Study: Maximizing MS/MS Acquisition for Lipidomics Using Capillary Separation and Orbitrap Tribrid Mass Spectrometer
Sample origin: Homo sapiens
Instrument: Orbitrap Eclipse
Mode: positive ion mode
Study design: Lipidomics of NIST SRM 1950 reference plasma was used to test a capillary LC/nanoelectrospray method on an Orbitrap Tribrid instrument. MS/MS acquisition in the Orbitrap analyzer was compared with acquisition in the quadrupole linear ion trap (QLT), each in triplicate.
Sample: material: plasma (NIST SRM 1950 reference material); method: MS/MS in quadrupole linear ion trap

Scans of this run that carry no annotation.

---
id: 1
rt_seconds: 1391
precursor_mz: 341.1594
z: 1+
masses: [54.933, 56.992, 69.023, 70.988, 72.973, 80.980, 85.094, 91.061, 95.120, 99.030, 123.137, 323.110, 324.842, 325.202]
heights: [12, 25, 7, 11, 95, 10, 13, 100, 15, 97, 9, 10, 23, 16]

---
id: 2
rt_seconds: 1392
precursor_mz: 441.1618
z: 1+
masses: [83.019, 95.065, 98.979, 109.107, 125.165, 153.057, 159.127, 171.116, 189.103, 199.084, 265.228, 352.042, 381.419, 385.162]
heights: [15, 11, 100, 10, 17, 10, 24, 12, 19, 14, 14, 38, 25, 11]

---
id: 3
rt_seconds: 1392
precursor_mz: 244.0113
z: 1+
masses: [55.003, 57.974, 72.928, 83.055, 84.936, 109.116, 111.964, 132.044, 159.999, 170.071, 187.988, 198.139, 215.993, 226.054]
heights: [90, 5, 25, 100, 5, 5, 8, 6, 24, 8, 6, 5, 14, 6]

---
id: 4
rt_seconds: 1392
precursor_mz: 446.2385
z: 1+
masses: [56.976, 72.999, 91.024, 99.056, 139.127, 148.984, 167.066, 203.070, 204.130, 205.107, 341.834, 359.087, 360.012, 428.428]
heights: [16, 28, 23, 100, 32, 28, 20, 36, 26, 15, 15, 32, 97, 40]

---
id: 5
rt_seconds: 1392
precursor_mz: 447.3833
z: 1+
masses: [56.891, 69.067, 72.951, 85.104, 91.009, 97.095, 99.016, 139.103, 148.959, 165.010, 166.994, 342.997, 361.038, 429.382]
heights: [19, 6, 8, 21, 11, 7, 14, 5, 100, 38, 14, 6, 33, 28]

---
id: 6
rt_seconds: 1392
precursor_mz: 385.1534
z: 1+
masses: [56.962, 72.991, 148.974, 166.933, 223.116, 225.038, 226.027, 226.986, 239.022, 240.906, 299.073, 301.120, 331.175, 358.818]
heights: [24, 25, 25, 21, 36, 54, 26, 100, 27, 20, 32, 24, 33, 24]

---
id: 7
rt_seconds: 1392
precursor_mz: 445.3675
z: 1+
masses: [57.026, 71.009, 72.948, 91.023, 139.060, 149.078, 165.060, 167.003, 185.160, 186.078, 203.144, 204.051, 307.320, 359.016]
heights: [25, 26, 28, 23, 58, 33, 26, 21, 28, 20, 91, 59, 25, 100]

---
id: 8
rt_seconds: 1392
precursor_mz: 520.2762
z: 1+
masses: [86.086, 158.915, 184.093, 264.290, 282.254, 300.153, 336.949, 337.378, 419.222, 421.126, 429.455, 443.268, 502.392, 503.250]
heights: [4, 2, 100, 11, 2, 2, 2, 3, 7, 3, 1, 1, 15, 15]

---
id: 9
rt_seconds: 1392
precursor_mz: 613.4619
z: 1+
masses: [271.165, 295.211, 327.232, 331.188, 389.083, 389.411, 405.218, 445.281, 461.315, 473.342, 501.372, 529.429, 556.362, 557.373]
heights: [14, 8, 21, 9, 10, 12, 8, 54, 16, 15, 100, 6, 10, 98]

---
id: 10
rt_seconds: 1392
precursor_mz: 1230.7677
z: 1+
masses: [126.045, 144.129, 186.062, 203.963, 264.276, 265.187, 266.127, 282.177, 283.223, 504.423, 520.456, 520.787, 521.483, 522.637]
heights: [15, 14, 9, 13, 100, 97, 22, 7, 12, 7, 18, 16, 30, 9]

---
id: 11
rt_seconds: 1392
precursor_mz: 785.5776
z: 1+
masses: [86.049, 125.071, 184.080, 185.120, 186.064, 187.066, 602.539, 661.659, 785.582]
heights: [6, 2, 100, 37, 21, 2, 2, 2, 8]

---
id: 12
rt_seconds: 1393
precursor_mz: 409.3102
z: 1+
masses: [57.020, 71.064, 83.075, 95.006, 101.098, 109.142, 111.036, 121.114, 123.164, 229.049, 240.988, 297.150, 353.005, 353.391]
heights: [58, 14, 19, 16, 22, 14, 37, 12, 20, 17, 19, 100, 19, 12]

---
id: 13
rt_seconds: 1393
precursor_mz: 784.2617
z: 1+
masses: [86.083, 87.088, 125.013, 184.029, 185.013, 186.053]
heights: [4, 1, 2, 100, 26, 11]

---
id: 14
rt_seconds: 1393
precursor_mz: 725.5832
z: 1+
masses: [86.043, 124.996, 184.104, 541.588, 542.584, 666.569, 725.591]
heights: [6, 2, 100, 1, 13, 11, 9]

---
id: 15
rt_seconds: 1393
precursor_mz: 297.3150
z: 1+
masses: [54.960, 57.023, 69.002, 73.017, 81.032, 83.120, 90.995, 185.044, 215.035, 225.042, 226.111, 227.046, 240.997, 281.010]
heights: [4, 100, 2, 3, 3, 2, 3, 3, 2, 5, 2, 12, 25, 3]

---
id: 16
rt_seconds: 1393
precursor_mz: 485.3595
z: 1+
masses: [202.081, 219.061, 254.971, 268.894, 270.971, 337.031, 339.086, 353.052, 385.219, 419.183, 421.128, 429.162, 429.667, 467.474]
heights: [5, 6, 39, 21, 23, 100, 17, 10, 5, 59, 23, 24, 7, 5]

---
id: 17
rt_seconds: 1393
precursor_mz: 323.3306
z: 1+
masses: [54.994, 56.978, 66.985, 68.983, 71.020, 80.990, 83.117, 84.980, 95.051, 109.116, 111.125, 123.101, 136.969, 254.952]
heights: [26, 72, 26, 79, 97, 59, 68, 67, 100, 79, 31, 35, 31, 30]

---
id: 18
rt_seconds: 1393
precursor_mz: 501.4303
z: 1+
masses: [57.006, 74.067, 165.062, 203.147, 271.107, 277.199, 333.171, 381.297, 389.224, 417.296, 427.196, 445.304, 483.506, 501.432]
heights: [7, 18, 24, 15, 13, 7, 14, 7, 29, 7, 7, 41, 6, 100]

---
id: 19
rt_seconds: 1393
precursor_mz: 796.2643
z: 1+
masses: [86.030, 96.942, 134.993, 184.065, 185.113, 465.078, 573.612, 591.517, 593.368, 613.448, 613.922, 672.750, 737.479, 796.267]
heights: [12, 3, 4, 100, 10, 4, 3, 3, 3, 45, 8, 5, 10, 33]

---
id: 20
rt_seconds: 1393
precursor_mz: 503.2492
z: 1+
masses: [120.998, 148.975, 254.984, 268.879, 299.023, 337.095, 339.105, 352.954, 353.327, 419.246, 420.784, 421.212, 447.335, 485.376]
heights: [6, 5, 20, 10, 16, 80, 13, 10, 9, 100, 5, 51, 18, 6]

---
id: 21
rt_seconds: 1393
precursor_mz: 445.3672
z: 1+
masses: [57.084, 72.961, 91.059, 99.096, 138.993, 149.044, 164.934, 166.992, 203.116, 204.088, 205.096, 359.002, 360.002, 428.421]
heights: [25, 27, 22, 97, 38, 24, 20, 29, 48, 42, 32, 43, 100, 70]

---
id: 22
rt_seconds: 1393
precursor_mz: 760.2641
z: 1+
masses: [69.072, 71.080, 81.091, 95.088, 97.117, 109.106, 123.155, 137.106, 184.025, 185.064, 186.118, 238.238, 300.220, 522.043]
heights: [11, 19, 28, 43, 13, 31, 15, 7, 100, 17, 19, 9, 43, 28]

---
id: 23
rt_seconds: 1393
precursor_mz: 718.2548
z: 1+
masses: [71.048, 104.105, 118.113, 146.943, 184.113, 184.954, 258.308, 259.232, 259.759, 465.315, 573.354, 573.681, 595.080, 595.455]
heights: [2, 1, 1, 13, 16, 1, 71, 100, 2, 1, 4, 5, 1, 25]

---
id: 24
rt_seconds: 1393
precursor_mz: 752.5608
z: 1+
masses: [71.035, 86.090, 94.899, 146.916, 183.956, 340.355, 394.836, 441.046, 470.074, 513.937, 547.511, 569.438, 569.876, 693.472]
heights: [2, 12, 1, 17, 100, 1, 2, 1, 5, 1, 15, 43, 3, 22]

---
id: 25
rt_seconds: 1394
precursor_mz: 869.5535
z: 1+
masses: [109.112, 184.171, 199.128, 201.149, 311.097, 423.456, 505.413, 560.749, 575.653, 609.392, 609.844, 686.306, 686.774, 810.647]
heights: [24, 100, 35, 42, 32, 37, 28, 27, 28, 57, 65, 73, 38, 35]

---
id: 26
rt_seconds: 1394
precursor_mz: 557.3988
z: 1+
masses: [95.093, 271.156, 315.196, 333.172, 371.240, 389.144, 417.305, 445.285, 471.310, 473.379, 475.380, 483.322, 500.886, 501.361]
heights: [3, 5, 4, 19, 6, 24, 6, 30, 5, 100, 18, 3, 3, 29]

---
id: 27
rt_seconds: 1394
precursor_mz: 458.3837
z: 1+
masses: [71.053, 109.063, 121.076, 125.115, 127.128, 133.042, 153.132, 175.201, 181.109, 199.063, 202.109, 203.090, 345.371, 402.186]
heights: [11, 21, 11, 7, 100, 7, 9, 7, 16, 26, 11, 36, 8, 32]

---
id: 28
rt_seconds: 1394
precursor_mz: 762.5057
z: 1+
masses: [71.101, 81.082, 82.954, 85.032, 86.119, 96.064, 97.031, 183.996, 185.028, 186.033, 301.199, 457.024, 582.653, 621.567]
heights: [8, 3, 5, 6, 10, 3, 4, 100, 7, 4, 4, 8, 3, 43]

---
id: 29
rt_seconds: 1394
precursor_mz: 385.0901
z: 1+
masses: [83.056, 91.091, 97.134, 109.043, 123.145, 149.048, 167.029, 221.125, 225.075, 227.051, 239.037, 299.078, 356.777, 367.377]
heights: [13, 11, 98, 100, 14, 17, 11, 25, 68, 15, 33, 18, 26, 34]

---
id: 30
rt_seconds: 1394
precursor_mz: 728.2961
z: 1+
masses: [86.106, 104.097, 124.982, 184.049, 185.062]
heights: [3, 2, 1, 100, 16]

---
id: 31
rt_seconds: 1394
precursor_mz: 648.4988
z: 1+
masses: [184.087, 295.244, 327.247, 331.407, 351.343, 387.041, 445.261, 449.310, 461.339, 473.368, 501.394, 555.440, 557.382, 613.488]
heights: [50, 9, 15, 13, 10, 9, 46, 9, 14, 37, 71, 28, 100, 76]

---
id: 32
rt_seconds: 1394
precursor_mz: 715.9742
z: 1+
masses: [184.045, 356.696, 384.694, 426.870, 441.926, 468.894, 483.820, 510.960, 514.836, 542.903, 564.046, 564.823, 578.898, 606.067]
heights: [38, 18, 100, 87, 28, 69, 38, 86, 27, 23, 24, 25, 60, 45]

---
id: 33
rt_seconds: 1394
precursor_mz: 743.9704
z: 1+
masses: [146.970, 184.069, 286.244, 308.211, 412.866, 413.823, 428.754, 497.996, 512.744, 539.870, 540.173, 599.499, 621.652, 728.391]
heights: [34, 50, 74, 13, 14, 20, 11, 14, 16, 15, 15, 12, 100, 17]

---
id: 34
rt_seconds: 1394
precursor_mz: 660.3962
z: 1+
masses: [69.018, 74.010, 184.010, 337.075, 405.212, 427.336, 487.198, 489.793, 501.479, 519.466, 519.907, 521.859, 571.164, 624.789]
heights: [11, 100, 38, 7, 8, 94, 11, 14, 9, 12, 8, 8, 7, 11]

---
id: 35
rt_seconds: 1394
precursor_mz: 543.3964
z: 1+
masses: [375.212, 430.879, 431.379, 487.370]
heights: [11, 1, 100, 53]

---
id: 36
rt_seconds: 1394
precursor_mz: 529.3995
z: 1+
masses: [86.015, 104.142, 125.051, 183.996, 258.140, 346.269, 417.260, 473.243, 511.516]
heights: [5, 70, 1, 100, 2, 2, 1, 1, 18]

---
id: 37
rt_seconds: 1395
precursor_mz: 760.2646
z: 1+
masses: [70.981, 81.029, 83.106, 85.111, 95.003, 96.090, 109.092, 184.016, 239.217, 240.204, 300.220, 301.237, 521.844, 522.204]
heights: [39, 50, 57, 47, 92, 26, 59, 100, 44, 54, 53, 74, 26, 24]

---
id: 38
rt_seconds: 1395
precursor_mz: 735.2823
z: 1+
masses: [95.079, 104.043, 146.876, 184.077, 258.223, 259.250, 259.912, 470.098, 553.560, 657.861, 677.565, 719.350]
heights: [1, 2, 1, 12, 76, 100, 2, 1, 1, 1, 2, 52]

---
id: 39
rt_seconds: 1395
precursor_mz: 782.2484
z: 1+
masses: [125.970, 127.036, 184.016, 186.106, 502.414, 520.436, 599.523]
heights: [7, 1, 100, 1, 4, 5, 2]

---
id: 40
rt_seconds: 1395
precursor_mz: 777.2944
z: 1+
masses: [71.049, 81.102, 86.111, 109.134, 146.938, 184.092, 258.243, 301.253, 465.231, 573.548, 595.580, 719.529, 720.118, 761.257]
heights: [2, 2, 15, 2, 37, 7, 2, 2, 3, 29, 100, 44, 2, 2]

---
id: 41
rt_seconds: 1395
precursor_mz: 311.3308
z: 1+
masses: [55.030, 57.012, 68.986, 71.037, 72.971, 83.032, 85.075, 91.023, 97.113, 111.115, 221.062, 225.037, 227.030, 239.108]
heights: [17, 32, 35, 13, 24, 29, 10, 24, 26, 14, 90, 44, 7, 100]

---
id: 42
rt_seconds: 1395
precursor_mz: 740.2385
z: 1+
masses: [68.929, 86.086, 109.135, 147.027, 184.075, 185.008, 466.177, 512.400, 535.503, 557.468, 557.881, 599.473, 681.558, 722.429]
heights: [2, 7, 3, 5, 100, 5, 2, 2, 2, 6, 3, 6, 5, 4]

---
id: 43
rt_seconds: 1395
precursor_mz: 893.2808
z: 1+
masses: [87.061, 104.060, 119.062, 130.058, 184.036, 413.255, 483.261, 547.368, 590.062, 596.420, 621.727, 648.159, 713.149, 756.736]
heights: [52, 34, 58, 97, 100, 38, 35, 32, 85, 55, 33, 44, 37, 35]

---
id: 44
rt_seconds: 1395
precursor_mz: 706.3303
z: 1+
masses: [85.038, 86.064, 97.067, 102.042, 103.907, 128.076, 182.143, 184.070, 185.049, 186.009, 285.249, 315.266, 368.380, 397.212]
heights: [31, 4, 4, 4, 4, 32, 6, 100, 29, 20, 7, 6, 7, 5]

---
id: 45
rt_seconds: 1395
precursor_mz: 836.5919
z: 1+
masses: [184.044, 185.077, 186.066, 222.086, 223.140, 341.153, 342.209, 575.520, 576.545, 579.216, 580.480, 680.596, 719.709, 778.591]
heights: [100, 23, 9, 10, 2, 3, 2, 3, 21, 3, 3, 3, 2, 4]

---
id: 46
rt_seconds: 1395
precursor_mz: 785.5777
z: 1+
masses: [87.095, 104.021, 124.995, 184.047, 185.077, 186.058, 187.075]
heights: [1, 1, 2, 100, 35, 33, 7]

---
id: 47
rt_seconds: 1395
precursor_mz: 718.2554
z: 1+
masses: [97.040, 104.100, 146.926, 148.054, 184.045, 185.070, 186.046, 258.210, 259.247, 259.820, 260.196, 574.464, 595.488, 596.536]
heights: [2, 3, 28, 4, 43, 10, 4, 36, 100, 4, 95, 24, 4, 57]

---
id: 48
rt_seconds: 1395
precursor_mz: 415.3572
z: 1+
masses: [70.986, 111.018, 119.064, 120.038, 128.949, 135.055, 135.998, 146.978, 151.022, 152.022, 177.100, 178.195, 192.079, 206.187]
heights: [3, 3, 100, 56, 6, 4, 3, 4, 22, 8, 7, 5, 4, 3]

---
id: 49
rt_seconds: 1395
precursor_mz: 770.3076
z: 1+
masses: [86.074, 95.099, 146.943, 184.045, 185.106, 292.117, 314.325, 395.201, 440.802, 470.155, 513.987, 587.601, 646.493, 647.160]
heights: [6, 6, 33, 79, 14, 6, 57, 5, 5, 12, 6, 17, 100, 6]

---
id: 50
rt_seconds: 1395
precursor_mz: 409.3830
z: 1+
masses: [56.946, 69.055, 70.973, 83.083, 95.095, 101.002, 109.054, 111.076, 123.163, 135.131, 229.129, 270.924, 297.155, 353.109]
heights: [49, 24, 26, 28, 46, 31, 24, 34, 32, 29, 31, 35, 67, 100]

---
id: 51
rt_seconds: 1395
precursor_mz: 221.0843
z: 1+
masses: [57.059, 68.961, 73.028, 75.024, 81.037, 91.062, 92.038, 93.037, 95.101, 107.068, 135.073, 148.964, 177.058, 209.028]
heights: [9, 5, 26, 11, 5, 26, 5, 12, 5, 5, 4, 100, 10, 11]

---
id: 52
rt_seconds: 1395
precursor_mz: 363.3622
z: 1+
masses: [56.968, 69.009, 71.002, 81.071, 83.084, 84.985, 95.009, 97.066, 109.071, 123.092, 148.971, 181.086, 251.035, 307.111]
heights: [100, 20, 20, 12, 20, 17, 22, 18, 15, 21, 91, 13, 77, 51]

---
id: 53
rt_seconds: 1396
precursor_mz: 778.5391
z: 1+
masses: [71.081, 86.109, 95.092, 123.148, 147.047, 184.014, 300.253, 301.268, 465.293, 573.649, 594.999, 595.516, 719.531, 761.313]
heights: [2, 14, 3, 2, 41, 8, 1, 2, 2, 27, 2, 100, 39, 2]

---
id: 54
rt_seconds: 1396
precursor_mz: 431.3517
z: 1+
masses: [56.984, 71.033, 151.029, 165.079, 166.121, 167.073, 179.081, 193.083, 207.090, 221.029, 319.147, 375.231, 413.310, 431.348]
heights: [10, 5, 7, 19, 15, 34, 5, 6, 7, 6, 43, 83, 4, 100]

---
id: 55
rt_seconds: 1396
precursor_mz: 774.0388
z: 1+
masses: [81.010, 109.118, 149.064, 184.118, 238.951, 253.196, 292.317, 310.265, 424.732, 466.919, 508.970, 520.321, 576.731, 714.152]
heights: [23, 18, 14, 100, 15, 29, 15, 20, 16, 20, 35, 12, 14, 25]

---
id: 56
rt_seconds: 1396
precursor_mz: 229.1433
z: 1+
masses: [54.965, 57.006, 67.033, 69.018, 83.004, 88.026, 95.017, 100.139, 105.044, 108.014, 109.080, 114.120, 115.094, 151.007]
heights: [24, 10, 6, 40, 9, 15, 7, 100, 6, 16, 7, 18, 17, 10]

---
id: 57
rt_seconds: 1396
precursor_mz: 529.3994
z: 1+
masses: [59.995, 85.992, 87.080, 104.123, 109.047, 184.128, 185.135, 258.044, 327.193, 369.276, 418.099, 453.493, 474.388, 512.406]
heights: [4, 6, 1, 67, 2, 100, 25, 1, 1, 16, 2, 2, 6, 22]

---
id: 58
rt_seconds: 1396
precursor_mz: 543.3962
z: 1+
masses: [104.107, 105.080, 184.052, 184.956, 376.230, 377.245, 431.287, 432.296, 432.921, 433.345, 488.212, 488.661, 489.340, 527.628]
heights: [10, 4, 22, 4, 8, 7, 4, 58, 9, 100, 16, 9, 91, 11]

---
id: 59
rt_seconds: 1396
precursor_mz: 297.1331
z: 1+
masses: [54.934, 56.897, 72.993, 81.096, 91.050, 93.060, 97.105, 225.078, 226.022, 227.023, 229.003, 241.163, 280.990, 282.976]
heights: [37, 95, 23, 21, 30, 15, 16, 43, 19, 100, 20, 19, 19, 16]

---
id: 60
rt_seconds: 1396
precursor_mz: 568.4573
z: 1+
masses: [80.925, 104.132, 109.041, 123.091, 184.018, 311.318, 314.388, 368.322, 394.375, 450.359, 455.205, 456.271, 512.380, 541.071]
heights: [5, 6, 4, 17, 8, 6, 3, 100, 3, 3, 3, 12, 11, 2]

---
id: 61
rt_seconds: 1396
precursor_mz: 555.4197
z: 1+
masses: [97.115, 109.082, 242.943, 275.209, 284.109, 325.337, 331.258, 339.049, 387.346, 442.711, 443.261, 443.900, 498.858, 499.334]
heights: [10, 2, 1, 2, 1, 2, 7, 1, 25, 2, 100, 3, 2, 93]

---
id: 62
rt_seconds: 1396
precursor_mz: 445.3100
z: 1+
masses: [56.999, 71.057, 73.052, 91.108, 139.061, 149.016, 166.985, 185.100, 186.107, 203.141, 204.095, 325.074, 341.031, 359.038]
heights: [16, 18, 28, 20, 27, 22, 19, 27, 12, 100, 58, 11, 21, 87]

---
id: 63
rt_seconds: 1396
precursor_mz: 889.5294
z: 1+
masses: [85.983, 104.074, 119.153, 130.064, 133.118, 146.941, 183.956, 297.077, 503.110, 524.213, 599.759, 621.573, 745.532, 804.659]
heights: [16, 8, 72, 6, 22, 27, 8, 14, 13, 7, 11, 89, 57, 100]

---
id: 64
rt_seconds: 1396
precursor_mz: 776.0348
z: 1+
masses: [81.066, 83.118, 86.030, 95.037, 146.943, 240.292, 300.222, 301.269, 521.900, 523.237, 573.499, 595.544, 719.503, 761.314]
heights: [16, 19, 20, 23, 44, 23, 21, 38, 18, 16, 36, 100, 27, 45]

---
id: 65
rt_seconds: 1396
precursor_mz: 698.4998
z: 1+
masses: [119.110, 148.952, 166.959, 221.120, 224.993, 227.084, 238.955, 262.327, 295.192, 299.084, 313.047, 369.167, 518.510, 639.416]
heights: [65, 30, 23, 87, 73, 8, 100, 9, 52, 70, 11, 42, 9, 10]

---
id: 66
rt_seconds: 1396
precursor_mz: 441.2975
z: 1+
masses: [56.973, 81.100, 95.125, 99.070, 109.136, 121.054, 153.001, 159.070, 180.959, 265.189, 341.362, 352.101, 381.285, 385.204]
heights: [12, 9, 9, 100, 9, 10, 10, 28, 16, 8, 12, 50, 21, 15]

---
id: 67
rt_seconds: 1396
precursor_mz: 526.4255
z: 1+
masses: [86.096, 88.034, 88.966, 100.077, 105.127, 133.052, 142.046, 177.129, 184.062, 186.066, 327.136, 339.367, 385.351, 508.446]
heights: [13, 19, 25, 43, 10, 25, 100, 9, 33, 15, 12, 11, 73, 15]

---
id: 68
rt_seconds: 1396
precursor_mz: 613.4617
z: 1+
masses: [102.070, 133.074, 184.155, 284.139, 328.191, 419.236, 425.930, 446.470, 447.157, 463.300, 479.496, 503.233, 503.611, 559.460]
heights: [27, 45, 37, 44, 27, 26, 30, 38, 61, 39, 37, 64, 49, 100]

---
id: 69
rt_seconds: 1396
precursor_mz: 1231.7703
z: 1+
masses: [86.066, 104.125, 146.987, 502.422, 503.179, 595.226, 596.278, 597.186, 621.375, 621.717, 745.425, 804.729, 805.630, 866.004]
heights: [36, 14, 31, 100, 35, 16, 39, 19, 21, 18, 19, 17, 16, 16]

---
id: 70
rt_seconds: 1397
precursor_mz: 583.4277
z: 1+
masses: [415.205, 471.357, 527.464]
heights: [2, 19, 100]

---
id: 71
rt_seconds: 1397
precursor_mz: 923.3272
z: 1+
masses: [85.901, 184.127, 224.963, 281.178, 281.974, 296.840, 314.877, 325.061, 533.681, 678.738, 722.430, 782.044, 787.256, 877.211]
heights: [17, 11, 13, 51, 11, 32, 10, 100, 12, 15, 15, 22, 17, 12]

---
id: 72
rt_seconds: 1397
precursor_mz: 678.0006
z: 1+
masses: [184.027, 357.772, 384.667, 385.715, 386.146, 400.717, 427.773, 442.743, 469.865, 484.928, 511.936, 526.843, 527.311, 554.011]
heights: [100, 26, 27, 67, 17, 33, 68, 14, 42, 32, 82, 24, 14, 100]

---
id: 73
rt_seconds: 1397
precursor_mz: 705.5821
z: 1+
masses: [86.033, 183.990, 185.086, 186.117, 388.928]
heights: [4, 100, 26, 11, 1]

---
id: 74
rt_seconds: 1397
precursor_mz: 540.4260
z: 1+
masses: [88.912, 123.061, 133.052, 270.322, 283.209, 285.184, 300.299, 301.119, 302.181, 327.192, 340.229, 340.670, 464.551, 487.492]
heights: [4, 18, 5, 5, 16, 4, 7, 4, 3, 3, 100, 10, 5, 5]

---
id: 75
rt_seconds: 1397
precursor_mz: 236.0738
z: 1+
masses: [55.928, 57.008, 57.970, 58.922, 94.933, 101.982, 104.071, 105.007, 107.066, 140.957, 158.960, 179.086, 180.089, 219.064]
heights: [10, 60, 27, 10, 40, 9, 9, 7, 10, 64, 9, 18, 56, 100]

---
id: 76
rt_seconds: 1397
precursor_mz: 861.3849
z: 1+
masses: [78.928, 83.071, 95.042, 132.985, 149.091, 164.996, 184.018, 239.209, 243.945, 262.140, 265.219, 337.062, 339.225, 601.604]
heights: [2, 4, 8, 2, 3, 2, 18, 3, 5, 3, 5, 2, 4, 100]

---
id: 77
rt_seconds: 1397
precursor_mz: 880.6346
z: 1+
masses: [104.121, 184.072, 264.302, 268.044, 282.156, 284.065, 300.269, 502.389, 518.349, 538.603, 556.588, 603.331, 603.688, 697.558]
heights: [19, 28, 13, 9, 32, 16, 23, 38, 19, 100, 24, 11, 13, 14]

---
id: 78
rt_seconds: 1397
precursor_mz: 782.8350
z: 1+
masses: [86.005, 86.891, 87.861, 91.925, 94.051, 104.922, 128.048, 183.093, 183.827, 186.028, 443.318, 502.367, 520.362, 599.521]
heights: [1, 10, 13, 1, 6, 3, 5, 15, 100, 2, 1, 12, 13, 6]

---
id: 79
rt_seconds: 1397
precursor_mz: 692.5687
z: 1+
masses: [86.040, 87.040, 125.055, 184.153, 185.107, 186.094, 187.040]
heights: [4, 1, 2, 100, 41, 32, 4]

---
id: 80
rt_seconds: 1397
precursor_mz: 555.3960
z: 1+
masses: [97.064, 223.069, 241.102, 270.930, 313.335, 331.116, 355.153, 355.897, 387.311, 435.436, 443.321, 476.914, 498.870, 499.387]
heights: [10, 2, 1, 2, 2, 4, 1, 1, 18, 1, 100, 2, 5, 93]

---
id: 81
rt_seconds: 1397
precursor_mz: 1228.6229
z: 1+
masses: [125.950, 204.046, 208.996, 252.272, 264.179, 265.156, 337.055, 463.443, 521.589, 570.945, 663.352, 784.693, 1007.619, 1051.294]
heights: [17, 23, 12, 31, 100, 69, 13, 15, 68, 21, 16, 12, 15, 15]

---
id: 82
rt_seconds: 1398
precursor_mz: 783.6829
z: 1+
masses: [85.914, 95.986, 100.873, 105.031, 106.875, 126.945, 183.042, 183.844, 186.037, 502.418, 503.379, 520.386, 521.389, 600.577]
heights: [1, 2, 2, 3, 2, 3, 10, 100, 4, 4, 5, 4, 6, 4]

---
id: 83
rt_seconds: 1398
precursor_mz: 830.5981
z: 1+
masses: [81.113, 104.090, 125.048, 146.921, 184.084, 185.049, 250.304, 264.283, 268.250, 488.459, 506.513, 647.523, 771.491]
heights: [1, 1, 4, 2, 100, 3, 26, 6, 2, 2, 3, 10, 1]

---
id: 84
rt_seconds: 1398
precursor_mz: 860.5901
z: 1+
masses: [86.027, 104.085, 124.872, 184.054, 185.015, 186.027, 243.061, 243.967, 262.178, 264.188, 464.111, 476.349, 479.344, 502.463]
heights: [9, 7, 4, 100, 21, 6, 3, 4, 11, 7, 5, 4, 4, 4]

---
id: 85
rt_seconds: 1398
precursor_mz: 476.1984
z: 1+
masses: [123.147, 142.057, 166.929, 222.005, 223.184, 225.946, 226.949, 241.018, 284.929, 297.238, 298.275, 301.027, 372.041, 423.313]
heights: [27, 48, 36, 36, 38, 30, 46, 30, 29, 34, 28, 35, 41, 100]

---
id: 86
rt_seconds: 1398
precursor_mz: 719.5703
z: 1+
masses: [86.079, 104.055, 125.005, 146.922, 183.989, 185.026, 258.206, 259.251, 573.514, 595.493, 595.932]
heights: [3, 1, 1, 5, 100, 14, 7, 11, 3, 8, 1]

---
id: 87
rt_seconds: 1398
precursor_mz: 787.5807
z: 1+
masses: [87.036, 125.003, 127.066, 184.110, 185.052, 186.074, 187.060, 188.128, 769.497]
heights: [4, 4, 1, 100, 45, 48, 17, 6, 1]

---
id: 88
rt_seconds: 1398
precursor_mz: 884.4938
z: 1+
masses: [181.048, 184.085, 241.989, 260.048, 282.943, 285.971, 443.173, 502.330, 546.314, 558.259, 602.507, 722.719, 742.430, 840.641]
heights: [7, 40, 36, 9, 12, 32, 10, 100, 8, 6, 6, 5, 6, 4]

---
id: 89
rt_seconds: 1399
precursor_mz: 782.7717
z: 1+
masses: [86.900, 88.903, 94.048, 97.868, 99.069, 101.037, 107.013, 127.990, 185.965, 337.283, 443.218, 502.378, 520.460, 599.524]
heights: [52, 100, 6, 12, 14, 3, 14, 20, 6, 4, 5, 42, 45, 18]

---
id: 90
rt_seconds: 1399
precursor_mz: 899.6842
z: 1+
masses: [85.982, 103.985, 184.033, 185.207, 219.138, 284.318, 300.960, 327.090, 450.672, 573.744, 599.832, 681.563, 716.409, 841.861]
heights: [14, 12, 100, 11, 33, 10, 22, 12, 9, 11, 10, 17, 13, 17]

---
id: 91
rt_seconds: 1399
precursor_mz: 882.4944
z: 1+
masses: [86.038, 104.110, 183.990, 268.004, 283.183, 283.918, 298.253, 323.979, 345.053, 363.040, 502.317, 512.144, 599.280, 599.684]
heights: [15, 10, 100, 16, 4, 15, 5, 3, 3, 4, 10, 3, 3, 6]
